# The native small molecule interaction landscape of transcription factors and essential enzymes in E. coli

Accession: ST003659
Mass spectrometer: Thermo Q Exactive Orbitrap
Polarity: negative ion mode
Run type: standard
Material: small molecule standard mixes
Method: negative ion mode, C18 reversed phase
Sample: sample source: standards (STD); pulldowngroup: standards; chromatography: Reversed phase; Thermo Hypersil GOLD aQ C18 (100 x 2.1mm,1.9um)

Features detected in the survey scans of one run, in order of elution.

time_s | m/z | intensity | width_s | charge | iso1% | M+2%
207 | 319.070 | 4.8e4 | 4 | - | - | -
207 | 374.888 | 2.0e4 | 9 | - | - | -
208 | 403.022 | 1.1e5 | 4 | - | - | -
208 | 455.008 | 1.0e5 | 4 | - | - | -
208 | 284.373 | 9.8e4 | 4 | - | - | -
208 | 431.022 | 7.6e4 | 4 | - | - | -
208 | 339.066 | 7.4e4 | 4 | - | - | -
208 | 483.003 | 7.4e4 | 4 | - | - | -
208 | 361.048 | 6.9e4 | 4 | - | - | -
208 | 449.028 | 6.6e4 | 4 | - | - | -
208 | 427.013 | 5.3e4 | 4 | - | - | -
208 | 357.192 | 4.3e4 | 49 | - | - | -
208 | 389.182 | 3.0e4 | 10 | - | - | -
208 | 199.006 | 2.6e4 | 9 | - | - | -
208 | 405.213 | 2.5e4 | 12 | - | - | -
209 | 242.176 | 1.2e5 | 11 | - | - | -
209 | 283.061 | 5.9e4 | 6 | - | - | -
209 | 637.178 | 4.9e4 | 5 | - | - | -
209 | 223.028 | 3.2e4 | 5 | - | - | -
209 | 199.170 | 2.5e4 | 29 | - | - | -
209 | 225.149 | 2.1e4 | 12 | - | - | -
210 | 248.080 | 5.0e4 | 44 | - | - | -
211 | 489.111 | 8.5e4 | 4 | - | - | -
211 | 583.092 | 5.5e4 | 4 | - | - | -
211 | 278.956 | 2.5e4 | 15 | - | - | -
211 | 315.181 | 2.4e4 | 19 | - | - | -
212 | 324.907 | 4.4e4 | 73 | - | - | -
212 | 248.953 | 2.4e4 | 12 | - | - | -
212 | 296.912 | 2.0e4 | 8 | - | - | -
213 | 447.224 | 4.2e4 | 22 | - | - | -
213 | 353.179 | 3.7e4 | 8 | - | - | -
213 | 402.828 | 2.1e4 | 8 | - | - | -
213 | 343.212 | 2.1e4 | 5 | - | - | -
213 | 277.021 | 2.1e4 | 6 | - | - | -
214 | 285.992 | 7.0e4 | 6 | - | - | -
215 | 295.137 | 1.3e5 | 9 | 1 | 19 | -
215 | 273.066 | 9.8e4 | 9 | - | - | -
215 | 220.984 | 4.2e4 | 11 | - | - | -
215 | 245.071 | 2.5e4 | 4 | - | - | -
215 | 367.882 | 2.1e4 | 7 | - | - | -
215 | 430.845 | 1.9e4 | 10 | - | - | -
215 | 342.863 | 1.9e4 | 10 | - | - | -
215 | 448.818 | 1.8e4 | 6 | - | - | -
216 | 246.941 | 3.5e4 | 79 | - | - | -
216 | 510.799 | 2.8e4 | 24 | - | - | -
216 | 256.236 | 2.7e4 | 122 | - | - | -
216 | 239.067 | 2.5e4 | 7 | - | - | -
216 | 263.129 | 2.5e4 | 15 | - | - | -
216 | 285.080 | 2.4e4 | 6 | - | - | -
216 | 472.820 | 2.4e4 | 10 | - | - | -
217 | 338.887 | 7.8e4 | 123 | - | - | -
217 | 298.942 | 3.3e4 | 31 | - | - | -
217 | 150.953 | 3.2e4 | 105 | - | - | -
217 | 395.877 | 3.1e4 | 65 | - | - | -
217 | 295.947 | 2.9e4 | 65 | - | - | -
217 | 254.897 | 2.4e4 | 7 | - | - | -
217 | 306.951 | 2.3e4 | 18 | - | - | -
217 | 246.881 | 2.0e4 | 13 | - | - | -
218 | 212.074 | 8.0e4 | 6 | - | - | -
218 | 283.137 | 3.0e4 | 5 | - | - | -
218 | 310.892 | 2.3e4 | 16 | - | - | -
218 | 216.997 | 2.0e4 | 18 | - | - | -
219 | 530.973 | 8.6e4 | 6 | - | - | -
219 | 415.233 | 3.2e4 | 32 | - | - | -
219 | 309.171 | 2.9e4 | 23 | - | - | -
219 | 273.134 | 2.4e4 | 26 | - | - | -
219 | 392.842 | 2.2e4 | 8 | - | - | -
219 | 445.244 | 1.9e4 | 12 | - | - | -
220 | 214.909 | 2.6e4 | 40 | - | - | -
220 | 334.946 | 2.4e4 | 10 | - | - | -
220 | 264.934 | 2.1e4 | 7 | - | - | -
221 | 355.195 | 1.1e5 | 9 | 1 | 30 | -
221 | 329.233 | 8.7e4 | 13 | - | - | -
221 | 327.218 | 6.4e4 | 20 | - | - | -
221 | 220.146 | 6.4e4 | 9 | - | - | -
221 | 360.823 | 5.9e4 | 25 | - | - | -
221 | 359.815 | 5.1e4 | 8 | - | - | -
221 | 424.837 | 2.9e4 | 62 | - | - | -
221 | 462.865 | 2.6e4 | 36 | - | - | -
221 | 275.958 | 2.1e4 | 12 | - | - | -
222 | 423.133 | 6.3e4 | 9 | - | - | -
222 | 377.128 | 4.5e4 | 7 | - | - | -
222 | 388.865 | 3.7e4 | 96 | - | - | -
222 | 283.929 | 3.5e4 | 93 | - | - | -
222 | 192.115 | 3.5e4 | 9 | - | - | -
222 | 352.902 | 3.4e4 | 66 | - | - | -
222 | 258.980 | 2.7e4 | 5 | - | - | -
222 | 269.176 | 2.7e4 | 24 | - | - | -
222 | 518.841 | 2.3e4 | 14 | - | - | -
222 | 390.881 | 2.1e4 | 8 | - | - | -
222 | 213.185 | 1.8e4 | 11 | - | - | -
223 | 350.887 | 9.6e4 | 145 | - | - | -
223 | 284.926 | 4.3e4 | 72 | - | - | -
223 | 327.309 | 3.1e4 | 86 | - | - | -
223 | 450.833 | 3.1e4 | 58 | - | - | -
223 | 407.192 | 2.5e4 | 13 | - | - | -
223 | 490.860 | 2.3e4 | 8 | - | - | -
223 | 159.981 | 2.1e4 | 13 | - | - | -
223 | 332.875 | 2.1e4 | 15 | - | - | -
223 | 178.968 | 2.1e4 | 5 | - | - | -
224 | 489.270 | 3.7e4 | 12 | - | - | -
224 | 226.985 | 3.4e4 | 32 | - | - | -
224 | 224.974 | 3.1e4 | 26 | - | - | -
224 | 524.833 | 2.2e4 | 10 | - | - | -
225 | 309.153 | 1.1e5 | 12 | 1 | 23 | -
225 | 266.932 | 2.6e4 | 10 | - | - | -
225 | 534.819 | 2.5e4 | 18 | - | - | -
225 | 389.269 | 2.3e4 | 4 | - | - | -
225 | 262.976 | 2.1e4 | 9 | - | - | -
225 | 413.218 | 2.1e4 | 5 | - | - | -
226 | 242.943 | 5.7e4 | 97 | - | - | -
226 | 218.031 | 3.1e4 | 8 | - | - | -
227 | 430.878 | 4.0e4 | 25 | - | - | -
227 | 493.265 | 3.3e4 | 6 | - | - | -
227 | 308.927 | 2.9e4 | 28 | - | - | -
228 | 159.007 | 2.2e4 | 9 | - | - | -
229 | 348.925 | 1.1e5 | 56 | - | - | -
229 | 526.777 | 8.8e4 | 28 | - | - | -
229 | 336.907 | 8.6e4 | 96 | - | - | -
229 | 252.917 | 7.9e4 | 161 | - | - | -
229 | 283.264 | 7.0e4 | 102 | - | - | -
229 | 293.914 | 6.2e4 | 108 | - | - | -
229 | 239.128 | 5.3e4 | 14 | - | - | -
229 | 427.110 | 4.4e4 | 7 | - | - | -
229 | 223.977 | 3.1e4 | 13 | - | - | -
230 | 209.961 | 1.2e5 | 278 | - | - | -
230 | 369.028 | 1.2e5 | 4 | - | - | -
230 | 252.937 | 1.1e5 | 89 | - | - | -
230 | 370.890 | 1.1e5 | 172 | - | - | -
230 | 506.822 | 1.0e5 | 13 | - | - | -
230 | 353.051 | 1.0e5 | 4 | - | - | -
230 | 490.828 | 8.8e4 | 38 | - | - | -
230 | 346.927 | 8.8e4 | 42 | - | - | -
230 | 291.938 | 8.7e4 | 7 | - | - | -
230 | 350.868 | 7.1e4 | 11 | - | - | -
230 | 244.964 | 7.1e4 | 128 | - | - | -
230 | 475.089 | 6.2e4 | 11 | - | - | -
230 | 426.863 | 5.0e4 | 12 | - | - | -
230 | 461.239 | 4.9e4 | 15 | - | - | -
230 | 219.003 | 4.4e4 | 23 | - | - | -
231 | 441.106 | 1.3e5 | 9 | - | - | -
231 | 303.042 | 1.2e5 | 5 | - | - | -
231 | 206.985 | 1.1e5 | 36 | - | - | -
231 | 266.058 | 1.1e5 | 4 | - | - | -
231 | 380.897 | 9.1e4 | 89 | - | - | -
231 | 521.082 | 8.3e4 | 7 | - | - | -
231 | 161.979 | 8.1e4 | 47 | - | - | -
231 | 432.836 | 7.7e4 | 83 | - | - | -
231 | 523.079 | 7.6e4 | 6 | - | - | -
231 | 308.961 | 7.4e4 | 15 | - | - | -
231 | 414.867 | 7.3e4 | 67 | - | - | -
231 | 398.852 | 7.3e4 | 7 | - | - | -
231 | 277.263 | 7.1e4 | 4 | - | - | -
231 | 204.987 | 7.1e4 | 90 | - | - | -
231 | 373.186 | 7.0e4 | 16 | - | - | -
231 | 331.152 | 6.9e4 | 8 | - | - | -
231 | 285.207 | 6.7e4 | 52 | - | - | -
231 | 378.917 | 6.3e4 | 29 | - | - | -
231 | 227.164 | 6.0e4 | 10 | - | - | -
231 | 540.793 | 5.8e4 | 41 | - | - | -
231 | 191.008 | 5.7e4 | 6 | - | - | -
231 | 394.890 | 5.2e4 | 27 | - | - | -
231 | 204.946 | 5.2e4 | 116 | - | - | -
231 | 442.841 | 5.1e4 | 41 | - | - | -
231 | 336.955 | 5.1e4 | 15 | - | - | -
231 | 494.805 | 5.0e4 | 17 | - | - | -
231 | 462.832 | 5.0e4 | 7 | - | - | -
231 | 378.862 | 4.9e4 | 10 | - | - | -
231 | 479.107 | 4.5e4 | 7 | - | - | -
231 | 404.841 | 4.4e4 | 45 | - | - | -
232 | 259.086 | 1.2e5 | 12 | - | - | -
232 | 350.934 | 1.1e5 | 11 | - | - | -
232 | 321.173 | 1.1e5 | 7 | - | - | -
232 | 443.104 | 1.1e5 | 8 | - | - | -
232 | 358.873 | 1.0e5 | 137 | - | - | -
232 | 374.921 | 9.3e4 | 25 | - | - | -
232 | 226.934 | 8.0e4 | 83 | - | - | -
232 | 495.085 | 8.0e4 | 10 | - | - | -
232 | 162.954 | 7.7e4 | 24 | - | - | -
232 | 314.901 | 7.4e4 | 157 | - | - | -
232 | 492.789 | 7.2e4 | 11 | - | - | -
232 | 322.927 | 7.0e4 | 23 | - | - | -
232 | 245.106 | 6.8e4 | 6 | - | - | -
232 | 498.783 | 6.4e4 | 51 | - | - | -
232 | 408.838 | 5.7e4 | 16 | - | - | -
232 | 476.812 | 5.5e4 | 75 | - | - | -
232 | 508.821 | 5.5e4 | 78 | - | - | -
232 | 380.877 | 5.5e4 | 60 | - | - | -
232 | 299.186 | 5.3e4 | 13 | - | - | -
232 | 378.898 | 5.0e4 | 16 | - | - | -
232 | 377.145 | 4.6e4 | 9 | - | - | -
232 | 185.117 | 4.3e4 | 12 | - | - | -
232 | 779.739 | 3.7e4 | 8 | - | - | -
232 | 243.108 | 3.5e4 | 14 | - | - | -
233 | 242.930 | 1.2e5 | 96 | - | - | -
233 | 230.985 | 1.2e5 | 8 | - | - | -
233 | 400.851 | 8.7e4 | 82 | - | - | -
233 | 222.944 | 5.1e4 | 91 | - | - | -
233 | 471.100 | 4.4e4 | 13 | - | - | -
233 | 155.070 | 3.1e4 | 19 | - | - | -
234 | 196.979 | 1.2e5 | 114 | - | - | -
234 | 327.217 | 6.5e4 | 12 | - | - | -
234 | 391.901 | 4.8e4 | 68 | - | - | -
234 | 207.011 | 4.6e4 | 4 | - | - | -
234 | 164.983 | 4.0e4 | 73 | - | - | -
234 | 194.939 | 4.0e4 | 180 | - | - | -
235 | 426.848 | 1.2e5 | 135 | 1 | 40 | -
236 | 470.820 | 1.2e5 | 154 | - | - | -
236 | 277.922 | 1.2e5 | 254 | - | - | -
237 | 376.920 | 1.0e5 | 98 | - | - | -
237 | 454.843 | 9.1e4 | 170 | - | - | -
237 | 344.893 | 6.9e4 | 116 | - | - | -
237 | 316.877 | 6.4e4 | 197 | - | - | -
237 | 536.834 | 6.2e4 | 54 | - | - | -
237 | 258.906 | 6.1e4 | 12 | - | - | -
237 | 236.940 | 5.3e4 | 29 | - | - | -
237 | 522.800 | 5.0e4 | 9 | - | - | -
237 | 418.857 | 4.5e4 | 11 | - | - | -
237 | 334.945 | 4.4e4 | 9 | - | - | -
237 | 162.034 | 4.1e4 | 5 | - | - | -
237 | 440.809 | 3.7e4 | 8 | - | - | -
237 | 478.810 | 3.5e4 | 12 | - | - | -
238 | 353.200 | 1.3e5 | 7 | - | - | -
238 | 427.146 | 9.2e4 | 8 | - | - | -
238 | 572.782 | 8.7e4 | 21 | - | - | -
238 | 187.972 | 7.7e4 | 165 | - | - | -
238 | 309.061 | 7.1e4 | 4 | - | - | -
238 | 516.826 | 7.1e4 | 155 | - | - | -
238 | 412.849 | 5.8e4 | 30 | - | - | -
238 | 266.932 | 5.3e4 | 19 | - | - | -
238 | 453.301 | 4.9e4 | 11 | - | - | -
238 | 224.921 | 4.9e4 | 131 | - | - | -
238 | 243.159 | 4.3e4 | 18 | - | - | -
238 | 174.894 | 3.9e4 | 73 | - | - | -
238 | 506.804 | 3.8e4 | 12 | - | - | -
238 | 518.840 | 2.8e4 | 10 | - | - | -
239 | 232.982 | 1.1e5 | 75 | - | - | -
239 | 222.068 | 1.0e5 | 4 | - | - | -
239 | 342.896 | 9.5e4 | 154 | - | - | -
239 | 195.080 | 7.9e4 | 4 | - | - | -
239 | 262.976 | 6.0e4 | 19 | - | - | -
239 | 430.878 | 5.8e4 | 34 | - | - | -
239 | 538.795 | 5.1e4 | 10 | - | - | -
239 | 246.998 | 5.1e4 | 30 | - | - | -
239 | 372.855 | 5.0e4 | 18 | - | - | -
239 | 484.803 | 4.4e4 | 30 | - | - | -
239 | 228.931 | 4.3e4 | 47 | - | - | -
239 | 247.962 | 4.1e4 | 17 | - | - | -
239 | 395.877 | 4.1e4 | 48 | - | - | -
239 | 181.065 | 4.1e4 | 4 | - | - | -
239 | 464.848 | 4.0e4 | 9 | - | - | -
239 | 387.202 | 4.0e4 | 9 | - | - | -
239 | 159.981 | 3.7e4 | 7 | - | - | -
239 | 410.869 | 3.3e4 | 9 | - | - | -
239 | 462.832 | 3.2e4 | 4 | - | - | -
239 | 238.937 | 3.2e4 | 8 | - | - | -
239 | 452.831 | 3.2e4 | 24 | - | - | -
239 | 246.881 | 3.1e4 | 8 | - | - | -
239 | 297.243 | 2.5e4 | 8 | - | - | -
240 | 250.939 | 8.9e4 | 149 | - | - | -
240 | 397.225 | 7.2e4 | 7 | - | - | -
240 | 350.922 | 6.0e4 | 34 | - | - | -
240 | 258.943 | 5.2e4 | 36 | - | - | -
240 | 378.898 | 5.0e4 | 20 | - | - | -
240 | 384.874 | 5.0e4 | 37 | - | - | -
240 | 243.066 | 4.8e4 | 8 | - | - | -
240 | 191.107 | 4.6e4 | 11 | - | - | -
240 | 344.906 | 4.2e4 | 39 | - | - | -
240 | 169.961 | 4.2e4 | 59 | - | - | -
240 | 447.223 | 3.9e4 | 10 | - | - | -
240 | 474.865 | 3.5e4 | 6 | - | - | -
240 | 299.055 | 3.3e4 | 10 | - | - | -
240 | 376.846 | 3.0e4 | 7 | - | - | -
240 | 176.982 | 2.9e4 | 5 | - | - | -
241 | 329.233 | 3.5e4 | 11 | - | - | -
241 | 384.906 | 3.0e4 | 8 | - | - | -
241 | 297.206 | 2.9e4 | 10 | - | - | -
242 | 224.905 | 4.4e4 | 33 | - | - | -
242 | 584.801 | 3.6e4 | 53 | - | - | -
243 | 225.024 | 7.9e4 | 5 | - | - | -
243 | 238.900 | 5.0e4 | 73 | - | - | -
243 | 413.167 | 3.7e4 | 14 | - | - | -
243 | 241.055 | 3.3e4 | 6 | - | - | -
243 | 181.965 | 2.7e4 | 7 | - | - | -
244 | 211.133 | 1.2e5 | 7 | - | - | -
244 | 320.888 | 1.1e5 | 187 | - | - | -
244 | 323.189 | 9.4e4 | 8 | - | - | -
244 | 337.184 | 9.3e4 | 9 | - | - | -
244 | 162.967 | 6.5e4 | 368 | - | - | -
244 | 246.920 | 6.0e4 | 37 | - | - | -
244 | 466.842 | 4.4e4 | 40 | - | - | -
244 | 412.869 | 4.4e4 | 61 | - | - | -
244 | 194.939 | 4.4e4 | 70 | - | - | -
244 | 257.910 | 3.8e4 | 12 | - | - | -
244 | 294.927 | 3.7e4 | 27 | - | - | -
244 | 486.868 | 3.1e4 | 22 | - | - | -
244 | 343.212 | 2.8e4 | 6 | - | - | -
245 | 367.012 | 7.4e4 | 5 | - | - | -
245 | 320.930 | 6.4e4 | 32 | - | - | -
245 | 512.798 | 5.8e4 | 21 | - | - | -
245 | 183.010 | 4.8e4 | 25 | - | - | -
245 | 232.924 | 4.5e4 | 12 | - | - | -
245 | 390.881 | 4.4e4 | 22 | - | - | -
245 | 236.979 | 4.4e4 | 23 | - | - | -
245 | 427.848 | 4.4e4 | 8 | - | - | -
245 | 446.869 | 4.0e4 | 115 | - | - | -
245 | 182.945 | 2.5e4 | 7 | - | - | -
246 | 264.918 | 1.3e5 | 49 | - | - | -
246 | 441.162 | 1.2e5 | 7 | - | - | -
246 | 200.456 | 1.0e5 | 4 | - | - | -
246 | 364.847 | 8.6e4 | 46 | - | - | -
246 | 382.895 | 7.7e4 | 29 | - | - | -
246 | 337.003 | 6.8e4 | 6 | - | - | -
246 | 367.215 | 6.5e4 | 7 | - | - | -
246 | 221.001 | 6.4e4 | 23 | - | - | -
246 | 478.827 | 6.3e4 | 18 | - | - | -
246 | 445.243 | 6.1e4 | 12 | - | - | -
246 | 859.630 | 5.8e4 | 9 | - | - | -
246 | 540.810 | 5.7e4 | 18 | - | - | -
246 | 905.636 | 5.5e4 | 11 | - | - | -
246 | 263.943 | 5.3e4 | 25 | - | - | -
246 | 372.889 | 5.3e4 | 136 | - | - | -
246 | 278.923 | 5.2e4 | 66 | - | - | -
246 | 480.825 | 5.1e4 | 29 | - | - | -
246 | 316.898 | 5.1e4 | 32 | - | - | -
246 | 350.904 | 5.0e4 | 36 | - | - | -
246 | 556.805 | 5.0e4 | 35 | - | - | -
246 | 164.969 | 4.8e4 | 55 | - | - | -
246 | 313.111 | 4.7e4 | 13 | - | - | -
246 | 388.883 | 4.6e4 | 19 | - | - | -
246 | 390.862 | 4.6e4 | 53 | - | - | -
246 | 238.894 | 4.4e4 | 16 | - | - | -
246 | 455.265 | 4.0e4 | 16 | - | - | -
246 | 222.944 | 4.0e4 | 43 | - | - | -
246 | 407.894 | 4.0e4 | 127 | - | - | -
246 | 384.854 | 3.7e4 | 15 | - | - | -
246 | 510.799 | 3.7e4 | 29 | - | - | -
246 | 436.853 | 3.6e4 | 14 | - | - | -
246 | 197.942 | 3.4e4 | 19 | - | - | -
246 | 170.959 | 3.2e4 | 65 | - | - | -
246 | 352.076 | 3.2e4 | 6 | - | - | -
246 | 185.117 | 2.9e4 | 7 | - | - | -
247 | 383.007 | 1.2e5 | 6 | - | - | -
247 | 241.180 | 5.9e4 | 30 | - | - | -
247 | 402.881 | 4.8e4 | 6 | - | - | -
247 | 425.102 | 4.4e4 | 15 | - | - | -
247 | 176.928 | 3.9e4 | 42 | - | - | -
247 | 502.845 | 3.7e4 | 9 | - | - | -
247 | 295.947 | 3.7e4 | 129 | - | - | -
248 | 311.222 | 1.3e5 | 32 | - | - | -
248 | 213.066 | 1.3e5 | 4 | - | - | -
248 | 389.269 | 6.1e4 | 16 | - | - | -
248 | 192.102 | 5.2e4 | 4 | - | - | -
248 | 222.925 | 4.3e4 | 49 | - | - | -
248 | 284.926 | 4.3e4 | 98 | - | - | -
248 | 328.916 | 4.1e4 | 66 | - | - | -
248 | 216.997 | 3.3e4 | 13 | - | - | -
249 | 188.970 | 5.5e4 | 258 | - | - | -
249 | 313.238 | 5.4e4 | 47 | - | - | -
249 | 309.207 | 5.1e4 | 27 | - | - | -
249 | 292.929 | 4.5e4 | 40 | - | - | -
250 | 411.241 | 4.2e4 | 4 | - | - | -
250 | 491.286 | 4.1e4 | 9 | - | - | -
250 | 327.217 | 3.8e4 | 11 | - | - | -
250 | 355.898 | 3.1e4 | 12 | - | - | -
251 | 258.906 | 4.4e4 | 105 | - | - | -
251 | 404.841 | 3.6e4 | 63 | - | - | -
251 | 476.812 | 3.2e4 | 17 | - | - | -
252 | 453.285 | 1.1e5 | 15 | - | - | -
252 | 341.233 | 8.4e4 | 15 | - | - | -
252 | 337.205 | 7.7e4 | 7 | - | - | -
252 | 455.178 | 4.9e4 | 8 | - | - | -
252 | 168.948 | 3.9e4 | 42 | - | - | -
253 | 204.017 | 1.1e5 | 106 | - | - | -
253 | 469.157 | 1.0e5 | 8 | - | - | -
254 | 621.245 | 1.2e5 | 4 | - | - | -
254 | 246.940 | 6.1e4 | 11 | - | - | -
254 | 243.196 | 4.7e4 | 31 | - | - | -
254 | 178.002 | 4.7e4 | 126 | - | - | -
254 | 257.910 | 3.2e4 | 38 | - | - | -
254 | 453.180 | 3.2e4 | 5 | - | - | -
254 | 297.945 | 3.1e4 | 7 | - | - | -
254 | 464.848 | 2.9e4 | 9 | - | - | -
254 | 292.893 | 2.8e4 | 9 | - | - | -
255 | 381.231 | 4.4e4 | 9 | - | - | -
255 | 590.790 | 2.6e4 | 9 | - | - | -
255 | 240.945 | 2.5e4 | 27 | - | - | -
255 | 636.782 | 2.4e4 | 7 | - | - | -
255 | 241.933 | 2.3e4 | 19 | - | - | -
256 | 194.081 | 1.0e5 | 5 | - | - | -
256 | 605.196 | 6.5e4 | 11 | - | - | -
256 | 453.302 | 5.8e4 | 14 | - | - | -
256 | 257.212 | 4.5e4 | 34 | - | - | -
256 | 355.249 | 3.1e4 | 9 | - | - | -
256 | 563.221 | 2.9e4 | 8 | - | - | -
256 | 238.938 | 2.4e4 | 26 | - | - | -
257 | 459.273 | 8.0e4 | 9 | - | - | -
257 | 459.259 | 6.0e4 | 20 | - | - | -
257 | 413.267 | 5.4e4 | 17 | - | - | -
257 | 367.231 | 4.1e4 | 7 | - | - | -
